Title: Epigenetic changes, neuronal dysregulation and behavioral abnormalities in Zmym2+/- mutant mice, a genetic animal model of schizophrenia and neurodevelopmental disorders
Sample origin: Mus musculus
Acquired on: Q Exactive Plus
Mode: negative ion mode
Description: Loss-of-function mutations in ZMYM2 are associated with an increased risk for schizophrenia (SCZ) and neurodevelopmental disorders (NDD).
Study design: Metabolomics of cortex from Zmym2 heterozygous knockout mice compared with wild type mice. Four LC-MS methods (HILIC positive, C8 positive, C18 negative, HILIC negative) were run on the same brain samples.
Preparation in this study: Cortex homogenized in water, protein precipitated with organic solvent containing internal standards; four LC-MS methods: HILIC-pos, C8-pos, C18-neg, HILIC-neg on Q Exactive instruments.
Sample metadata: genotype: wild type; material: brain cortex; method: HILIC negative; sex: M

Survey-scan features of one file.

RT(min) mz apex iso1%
3.80 74.025 8.2e5 -
3.80 183.963 4.4e5 -
3.80 92.928 1.2e6 -
3.80 126.020 3.7e5 -
3.80 247.014 1.4e5 -
3.80 324.120 1.4e5 -
3.81 72.943 6.4e5 -
3.81 135.031 3.2e5 -
3.81 94.925 1.0e6 -
3.81 199.805 5.6e5 -
3.81 380.147 2.3e5 -
3.81 89.051 2.0e5 -
3.81 241.006 1.4e5 -
3.82 267.074 9.1e5 13
3.82 171.028 2.2e5 -
3.82 201.038 6.7e5 -
3.82 89.033 3.9e5 -
3.82 187.049 3.0e5 -
3.82 154.062 3.0e5 -
3.82 89.015 2.8e5 -
3.82 250.094 2.8e5 -
3.82 227.023 2.5e5 -
3.82 187.018 2.2e5 -
3.82 203.020 1.2e6 10
3.82 129.039 9.7e5 -
3.82 130.996 7.9e5 -
3.82 223.029 7.2e5 -
3.82 254.034 5.9e5 -
3.82 487.284 4.4e5 16
3.82 164.039 4.0e5 -
3.82 115.021 4.0e5 -
3.82 194.994 2.0e5 -
3.82 163.841 1.9e5 -
3.82 283.006 1.7e5 -
3.82 155.047 1.6e5 -
3.82 381.085 1.3e5 -
3.83 128.999 1.1e6 -
3.83 72.943 7.9e5 -
3.83 135.032 2.5e5 -
3.83 146.983 2.1e5 -
